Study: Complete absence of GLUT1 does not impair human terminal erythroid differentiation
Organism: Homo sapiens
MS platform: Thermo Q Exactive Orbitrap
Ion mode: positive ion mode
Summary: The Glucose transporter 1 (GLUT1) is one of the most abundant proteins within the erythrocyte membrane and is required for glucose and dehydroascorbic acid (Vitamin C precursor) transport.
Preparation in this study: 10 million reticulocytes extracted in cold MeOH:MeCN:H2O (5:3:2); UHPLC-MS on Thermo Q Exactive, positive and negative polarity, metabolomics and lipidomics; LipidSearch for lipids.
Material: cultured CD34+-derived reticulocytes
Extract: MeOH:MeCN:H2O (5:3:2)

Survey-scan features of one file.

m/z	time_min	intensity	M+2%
131.023	3.79	8.1e4	-
196.993	3.79	7.1e4	-
166.954	3.79	1.2e5	-
518.321	3.79	1.1e5	-
102.509	3.79	1.1e5	-
152.962	3.79	7.5e4	-
147.993	3.79	6.8e4	-
67.936	3.79	5.1e4	-
70.495	3.79	5.0e4	-
161.995	3.80	2.4e5	-
157.988	3.80	1.8e5	-
160.983	3.80	1.2e5	-
206.021	3.80	1.1e5	-
322.882	3.80	1.1e5	-
181.978	3.80	1.0e5	-
203.021	3.80	9.6e4	-
164.991	3.80	9.1e4	-
137.923	3.80	7.8e4	-
267.646	3.80	7.0e4	-
347.109	3.80	6.9e4	-
108.525	3.80	6.4e4	-
346.108	3.80	5.7e4	-
178.949	3.80	1.4e5	-
94.547	3.80	9.7e4	-
79.997	3.81	2.1e5	-
316.659	3.81	4.7e4	-
69.496	3.81	1.7e5	-
275.633	3.81	1.6e5	-
378.241	3.81	6.5e4	-
190.967	3.82	1.2e5	-
381.259	3.82	9.4e4	-
408.257	3.82	6.4e4	-
341.923	3.82	5.8e4	-
288.640	3.83	1.8e5	-
523.358	3.83	6.3e4	-
69.995	3.83	4.8e4	-
322.077	3.83	4.5e4	-
203.971	3.83	1.2e5	-
160.949	3.83	1.0e5	-
158.949	3.84	1.9e5	-
97.933	3.84	8.4e4	-
78.500	3.84	7.2e4	-
192.964	3.84	4.7e4	-
659.824	3.84	3.9e4	-
243.884	3.84	1.9e5	-
270.886	3.84	8.8e4	-
256.915	3.84	7.9e4	-
183.962	3.84	7.3e4	-
779.699	3.84	7.1e4	-
130.933	3.84	4.8e4	-
779.517	3.85	1.5e5	-
254.915	3.85	1.4e5	-
274.857	3.85	1.0e5	-
286.906	3.85	9.8e4	-
69.494	3.85	9.8e4	-
245.879	3.85	8.3e4	-
173.956	3.85	7.9e4	-
389.814	3.85	7.3e4	-
261.894	3.85	6.2e4	-
295.918	3.85	4.8e4	-
225.911	3.85	4.7e4	-
245.855	3.85	4.4e4	-
130.533	3.85	1.7e5	-
522.355	3.85	1.5e5	-
779.791	3.85	1.4e5	-
215.979	3.85	1.1e5	-
166.983	3.85	8.2e4	-
227.982	3.85	6.5e4	-
297.082	3.85	3.8e4	-
239.889	3.86	2.3e5	-
280.915	3.86	2.2e5	-
213.889	3.86	1.5e5	-
714.641	3.86	1.4e5	-
857.368	3.86	1.4e5	-
114.972	3.86	1.1e5	-
249.913	3.86	9.8e4	-
714.725	3.86	9.4e4	-
310.855	3.86	8.0e4	-
281.856	3.86	6.7e4	-
200.857	3.86	6.1e4	-
536.164	3.86	4.0e4	-
173.960	3.86	1.5e5	-
714.807	3.86	7.7e4	-
315.884	3.86	5.2e4	-
354.840	3.86	4.0e4	-
392.287	3.88	5.8e4	-
313.905	3.88	7.5e4	-
714.973	3.88	6.4e4	-
275.106	3.88	5.6e4	-
132.004	3.88	4.7e4	-
170.961	3.89	2.5e5	-
242.883	3.89	2.3e5	-
143.039	3.89	1.9e5	-
150.988	3.89	1.4e5	-
153.982	3.89	1.4e5	-
180.022	3.89	8.8e4	-
167.982	3.89	8.6e4	-
201.991	3.89	5.6e4	-
124.978	3.89	5.0e4	-
320.792	3.89	4.8e4	-
